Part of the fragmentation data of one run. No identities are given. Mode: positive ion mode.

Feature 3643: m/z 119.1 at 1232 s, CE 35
59.9 4
63.0 100
72.0 2
73.1 30
74.9 8
76.1 2
90.1 7
91.1 12
98.4 7
101.0 27
102.1 38
107.4 7
109.9 3

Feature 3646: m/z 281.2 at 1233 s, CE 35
119.0 100
134.2 2
263.1 3
272.1 3

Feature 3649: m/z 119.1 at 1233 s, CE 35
60.0 5
62.9 100
69.0 2
72.0 4
73.1 43
74.2 4
75.0 10
76.0 2
77.0 3
90.0 9
91.0 11
98.4 23
101.0 40
102.1 47
107.2 12
110.1 4
118.9 6

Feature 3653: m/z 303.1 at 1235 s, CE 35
141.1 24
181.1 8
183.2 7
185.1 33
200.0 13
201.2 8
219.2 15
229.1 8
241.1 8
243.0 10
247.1 11
257.2 44
275.4 18
285.2 100
287.3 17
291.3 8
293.8 34
294.7 23

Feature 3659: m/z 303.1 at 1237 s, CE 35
141.1 14
163.2 15
185.2 23
213.4 7
215.2 8
231.1 8
243.2 7
247.2 8
257.0 25
259.0 10
261.2 12
267.3 7
271.2 11
275.3 12
281.8 10
285.1 100
287.6 15
293.9 21

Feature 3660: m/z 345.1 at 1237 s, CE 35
140.1 10
204.2 6
206.1 100
313.2 13
327.3 4

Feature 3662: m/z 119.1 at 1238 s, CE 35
60.0 13
63.0 47
69.0 12
72.1 12
73.0 88
75.0 18
77.0 5
89.9 28
91.0 27
95.9 3
98.4 36
99.1 6
101.0 66
102.0 100
107.3 35
110.0 26
116.6 3
118.9 11

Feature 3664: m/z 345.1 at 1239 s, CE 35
140.1 10
204.1 6
206.1 100
207.2 24
313.2 12
314.1 7
327.3 3

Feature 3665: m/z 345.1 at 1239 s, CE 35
140.1 2
141.0 10
205.2 7
206.2 19
207.1 100
208.1 6
314.2 4
315.2 12
329.2 5

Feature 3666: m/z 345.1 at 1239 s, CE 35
140.1 11
141.1 8
204.2 7
205.3 9
206.1 100
207.1 99
313.4 3
314.2 24
328.2 7
332.2 2

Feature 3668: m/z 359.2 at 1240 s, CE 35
135.0 2
179.2 5
197.1 100
341.0 8

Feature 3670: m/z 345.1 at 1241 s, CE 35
140.1 9
141.1 2
204.1 6
206.1 100
207.1 23
313.2 12
314.2 6
327.1 4
328.3 3

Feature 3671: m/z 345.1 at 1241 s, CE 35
140.1 11
141.1 6
204.1 6
205.2 6
206.2 100
207.2 75
313.2 4
314.2 20
328.2 6
332.2 2

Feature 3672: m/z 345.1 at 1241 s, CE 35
140.1 2
141.1 10
205.2 6
206.3 24
207.1 100
208.1 6
314.2 4
315.3 13
329.2 5

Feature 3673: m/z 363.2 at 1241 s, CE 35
127.0 22
139.2 7
203.2 7
208.3 6
231.1 46
251.1 10
261.2 6
271.0 9
289.1 13
317.4 10
318.3 5
319.2 11
331.1 36
335.1 6
344.6 18
345.3 100
346.3 9
353.9 25

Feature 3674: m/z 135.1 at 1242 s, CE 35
89.0 100
107.0 6
117.0 15

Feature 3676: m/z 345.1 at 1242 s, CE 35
140.1 10
141.1 2
204.1 7
206.1 100
207.1 23
313.2 12
314.3 6
327.2 4
328.2 3

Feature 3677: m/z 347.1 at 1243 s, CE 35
140.1 3
141.0 9
205.1 6
206.2 25
207.2 100
208.2 6
314.2 6
315.2 12
328.3 2
329.3 5

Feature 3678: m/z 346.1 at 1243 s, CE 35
140.0 11
141.1 7
204.2 6
205.4 10
206.2 100
207.1 71
301.2 4
313.2 5
314.3 19
328.3 7
332.2 3

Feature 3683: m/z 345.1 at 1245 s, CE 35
140.0 9
204.1 7
206.1 100
259.1 2
283.1 3
301.2 34
313.2 14
327.1 9

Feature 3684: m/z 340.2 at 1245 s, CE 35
105.0 5
127.0 4
231.0 33
249.0 13
287.1 18
304.9 100
306.2 3
322.3 4

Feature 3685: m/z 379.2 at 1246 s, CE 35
129.1 5
147.1 3
171.1 5
189.1 7
213.1 3
215.1 3
231.2 2
269.1 4
287.1 6
305.1 100
323.1 2
335.2 2
347.1 6
351.2 4
360.3 4
361.2 14

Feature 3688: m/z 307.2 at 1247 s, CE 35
109.1 38
127.0 24
145.0 100
261.2 2
265.3 2
274.2 12
275.2 12
285.4 2
286.5 3
287.4 5
288.4 7
289.2 13
294.5 3

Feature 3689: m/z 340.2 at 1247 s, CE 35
105.0 4
127.1 5
231.0 34
248.2 3
249.0 13
287.0 21
304.9 100
306.2 3
316.2 5
322.3 3

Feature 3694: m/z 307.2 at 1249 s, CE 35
109.1 36
127.0 23
145.0 100
274.2 4
275.2 4
287.3 2
289.2 9

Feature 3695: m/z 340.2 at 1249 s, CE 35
105.0 4
127.1 4
230.6 5
231.2 25
248.9 15
287.1 20
304.9 100
306.1 3
316.1 4
322.2 2

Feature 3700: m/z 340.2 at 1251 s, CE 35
105.0 4
127.1 4
231.0 29
249.0 14
287.0 17
305.0 100
306.1 5
316.4 3

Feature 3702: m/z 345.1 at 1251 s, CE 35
140.0 5
204.1 3
206.1 48
259.1 5
271.2 5
301.1 100
313.3 6
327.2 8

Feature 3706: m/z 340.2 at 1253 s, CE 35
104.9 4
127.1 4
231.0 27
248.4 2
249.0 11
287.1 19
304.9 100
306.0 5

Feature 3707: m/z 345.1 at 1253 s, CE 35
140.1 5
204.2 4
206.1 61
227.1 3
259.2 7
271.2 4
283.2 2
301.2 100
313.3 9
327.3 5

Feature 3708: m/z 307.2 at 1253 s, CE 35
109.0 34
127.1 19
145.0 85
175.3 6
234.8 5
257.3 8
261.1 10
263.4 6
264.2 10
265.3 8
275.2 20
279.2 5
289.2 100
290.3 5
291.5 7
292.2 5
293.1 5
297.9 8

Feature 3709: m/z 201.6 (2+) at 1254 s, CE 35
181.1 100
189.8 85

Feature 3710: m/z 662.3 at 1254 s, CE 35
466.2 50
483.4 15
487.2 88
501.2 17
571.9 11
612.4 21
615.4 22
617.1 36
618.2 32
623.9 12
624.9 15
626.2 13
629.6 28
630.4 100
636.0 15
637.0 21
644.3 95
645.4 35

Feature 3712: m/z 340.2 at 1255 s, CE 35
105.1 4
127.1 4
231.1 29
248.4 3
249.0 10
287.1 19
304.9 100
306.1 5

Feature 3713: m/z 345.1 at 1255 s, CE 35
140.1 6
204.2 3
206.1 57
259.2 7
271.1 3
301.2 100
313.2 8
327.2 3

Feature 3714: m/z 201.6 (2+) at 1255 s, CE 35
181.1 100
185.4 2
189.4 11
190.0 76
194.1 2

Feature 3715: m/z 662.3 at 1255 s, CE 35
466.1 7
467.3 8
479.5 8
487.4 24
500.5 9
501.3 10
523.3 26
551.4 9
598.5 11
599.9 9
601.2 9
602.3 8
617.6 16
618.4 37
627.3 10
630.2 100
644.1 37
645.4 66

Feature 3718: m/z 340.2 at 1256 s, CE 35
105.0 4
127.1 4
231.0 30
248.9 14
287.1 17
305.0 100
306.0 5

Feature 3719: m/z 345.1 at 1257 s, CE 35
140.0 6
204.1 4
206.2 59
227.1 3
259.2 8
271.2 5
301.2 100
313.2 9
327.4 3

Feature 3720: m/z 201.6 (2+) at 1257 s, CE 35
181.1 100
185.4 2
189.9 84
198.7 2

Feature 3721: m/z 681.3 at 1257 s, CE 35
259.3 4
301.2 14
319.2 17
337.2 20
345.0 3
631.2 9
645.1 52
649.2 6
663.3 100

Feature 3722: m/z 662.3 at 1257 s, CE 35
505.4 9
521.4 2
523.3 42
582.4 3
612.3 3
617.8 5
618.5 3
627.4 4
630.2 29
644.3 13
645.3 100

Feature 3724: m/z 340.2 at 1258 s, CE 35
105.1 4
127.0 4
231.0 28
249.0 11
287.1 17
304.9 100
306.0 5
321.3 2

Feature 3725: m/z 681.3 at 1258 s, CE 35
259.2 3
301.3 11
319.2 16
337.1 18
345.2 2
631.1 10
645.2 52
649.3 4
663.2 100

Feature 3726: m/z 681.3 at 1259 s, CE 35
259.2 5
301.2 15
302.2 7
313.2 3
319.2 27
320.3 11
337.1 34
338.2 11
345.2 3
631.1 14
632.2 10
645.2 56
646.3 42
649.2 5
650.2 6
662.6 6
663.2 100
664.3 72

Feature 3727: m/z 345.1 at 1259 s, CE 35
140.1 6
204.1 3
206.1 42
227.0 3
259.2 7
271.2 4
283.3 3
301.2 100
313.2 7
327.3 4

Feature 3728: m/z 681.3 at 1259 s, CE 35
301.2 8
302.2 16
319.2 13
320.2 27
321.2 6
337.1 18
338.1 27
339.2 7
346.3 5
595.2 19
632.2 8
633.2 13
646.2 45
647.2 58
650.1 7
651.3 10
664.3 81
665.3 100

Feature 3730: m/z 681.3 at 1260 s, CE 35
259.2 2
301.3 10
319.2 15
337.2 20
345.0 2
631.1 13
644.6 6
645.2 50
646.2 5
649.2 3
663.3 100
664.4 9

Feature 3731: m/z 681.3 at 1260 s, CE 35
259.2 5
301.1 16
302.2 8
313.2 3
319.2 25
320.2 14
337.1 24
338.1 14
345.2 3
631.1 8
632.1 13
645.2 37
646.3 53
649.3 4
650.3 7
663.3 64
664.3 100
665.3 3

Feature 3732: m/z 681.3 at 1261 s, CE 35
301.2 10
302.2 11
319.1 10
320.2 23
321.3 5
337.1 14
338.1 22
339.2 6
595.3 7
632.1 6
633.2 13
645.5 5
646.2 30
647.2 57
650.2 4
651.3 12
664.4 68
665.3 100

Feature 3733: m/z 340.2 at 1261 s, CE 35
105.0 5
127.0 5
231.0 34
249.0 19
287.2 22
304.3 10
305.0 100
316.2 7
322.1 6
331.1 3

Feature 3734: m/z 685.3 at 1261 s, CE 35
302.1 6
303.2 14
315.3 4
320.2 10
321.3 18
338.2 9
339.2 20
528.5 4
529.4 6
617.1 3
634.2 10
635.2 8
648.2 38
649.2 53
652.5 7
653.3 10
666.3 83
667.4 100

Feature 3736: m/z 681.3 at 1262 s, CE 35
259.2 2
301.2 11
319.2 16
337.1 17
631.1 11
644.6 5
645.2 52
646.3 3
649.1 3
663.2 100
664.3 7

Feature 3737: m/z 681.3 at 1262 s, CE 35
259.2 5
301.2 14
302.3 8
313.1 2
319.2 23
320.3 11
337.1 23
338.3 13
345.0 3
631.1 9
632.1 12
645.2 29
646.2 50
649.1 4
650.3 7
662.7 4
663.3 52
664.3 100

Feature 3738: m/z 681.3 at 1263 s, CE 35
301.3 5
302.2 12
303.3 5
319.2 7
320.2 14
321.2 4
337.1 10
338.1 14
339.2 5
512.4 5
632.6 5
633.3 10
646.3 18
647.2 51
650.3 3
651.2 13
664.1 21
665.3 100

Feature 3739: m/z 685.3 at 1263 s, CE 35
261.3 4
302.3 5
303.2 12
320.2 5
321.3 16
331.3 3
338.3 4
339.2 17
513.4 3
529.2 4
634.1 6
635.2 15
648.1 22
649.2 51
652.2 9
653.2 13
666.3 47
667.3 100

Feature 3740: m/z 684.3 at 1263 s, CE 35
302.1 8
303.2 6
320.2 10
321.2 12
338.2 11
339.2 8
513.3 5
526.2 3
633.0 4
633.6 3
634.3 9
647.4 12
648.3 46
651.3 5
652.3 13
664.4 4
665.2 25
666.3 100

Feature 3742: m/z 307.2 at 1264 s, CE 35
109.1 33
127.0 21
145.0 100
275.3 2
288.3 2
289.1 7

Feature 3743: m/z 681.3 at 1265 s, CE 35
259.1 4
301.2 13
313.3 2
319.2 20
337.1 23
345.1 3
524.4 2
630.7 3
631.3 11
644.4 4
645.2 54
649.2 8
662.7 17
663.3 100

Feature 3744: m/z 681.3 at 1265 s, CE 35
259.1 3
301.2 12
302.2 7
319.2 20
320.2 10
337.1 18
338.3 11
631.1 4
632.2 13
645.3 24
646.3 52
649.5 5
650.3 9
663.3 28
664.3 100

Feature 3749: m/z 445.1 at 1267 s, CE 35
145.1 6
177.1 85
269.0 50
283.2 2
335.1 18
353.1 100
401.3 7
409.2 3
413.2 2
427.0 85
428.8 2
436.3 4

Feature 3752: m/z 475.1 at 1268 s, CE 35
175.1 14
191.3 6
207.1 100
227.2 3
298.9 31
347.2 3
365.1 4
383.1 37
429.1 3
430.1 3
431.3 25
438.5 3
439.2 4
443.2 6
456.3 10
457.1 44
458.1 3
465.4 3

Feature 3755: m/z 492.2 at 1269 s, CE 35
175.1 100
191.1 45
207.1 80
209.2 49
227.2 29
249.2 13
298.5 21
299.1 18
421.3 18
439.1 26
447.4 14
448.3 21
456.4 13
457.1 68
460.2 18
473.4 12
474.2 82
475.0 28

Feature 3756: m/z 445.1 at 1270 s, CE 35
177.1 94
269.1 47
282.1 4
283.2 5
335.1 19
353.1 90
383.6 4
399.3 8
400.5 9
401.2 14
409.2 7
413.3 5
422.9 6
426.3 22
427.2 100
428.7 7
429.5 4
435.6 11

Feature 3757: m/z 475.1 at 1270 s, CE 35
175.2 27
191.0 15
207.2 100
227.1 7
298.9 36
313.2 9
383.2 36
429.3 11
431.3 45
439.2 11
443.4 10
452.3 6
456.5 35
457.2 66
458.1 12
459.0 8
465.6 17
466.4 8

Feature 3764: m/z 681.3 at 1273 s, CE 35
259.2 8
301.2 19
313.1 4
319.2 34
337.2 33
345.0 4
512.2 2
524.3 5
630.6 3
631.2 18
637.2 2
645.1 100
649.4 13
663.1 99

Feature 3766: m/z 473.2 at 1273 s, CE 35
137.1 21
149.1 3
189.2 4
207.1 100
225.1 5
231.0 7
249.0 20
265.3 2
427.2 5
429.3 3
436.6 4
453.5 11
454.7 88

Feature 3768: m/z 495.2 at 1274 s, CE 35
289.2 7
409.4 10
433.4 4
451.3 100

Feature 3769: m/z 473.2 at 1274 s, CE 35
175.3 12
191.2 14
207.1 22
208.1 24
312.0 13
396.0 13
412.0 17
414.1 13
428.3 20
429.4 16
430.3 35
442.1 30
451.7 13
455.6 75
456.3 100
457.2 30
458.1 16
465.0 55

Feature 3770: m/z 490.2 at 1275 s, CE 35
167.2 6
175.3 5
191.1 14
209.1 64
227.1 100
395.2 8
407.3 5
421.1 22
435.2 8
438.7 12
439.3 23
447.2 7
448.3 7
456.4 8
457.1 61
473.3 10
474.3 35
475.0 29

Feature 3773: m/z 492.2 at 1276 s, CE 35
151.2 3
167.2 4
173.3 4
191.2 12
209.2 100
227.1 85
395.2 6
421.2 17
435.3 4
438.7 6
439.3 31
447.4 6
448.3 4
456.5 12
457.1 64
460.3 5
474.3 22
475.1 41

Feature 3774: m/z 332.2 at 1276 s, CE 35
122.1 11
133.1 10
147.1 3
175.1 7
193.1 32
211.1 37
296.2 5
297.1 7
314.3 61
315.1 100

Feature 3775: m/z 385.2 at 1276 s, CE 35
205.2 2
223.2 100

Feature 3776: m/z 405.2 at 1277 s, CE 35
135.2 2
323.2 6
325.2 2
333.3 2
341.2 3
343.3 2
351.2 10
369.1 42
386.4 23
387.2 100
388.2 2

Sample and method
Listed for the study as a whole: Medicago truncatula, blank sample
Acquired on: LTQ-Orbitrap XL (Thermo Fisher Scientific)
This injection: organism: Medicago truncatula; treatment: 15N-labeled; cultivar: Jemalong A17; tissue: shoot
Dataset: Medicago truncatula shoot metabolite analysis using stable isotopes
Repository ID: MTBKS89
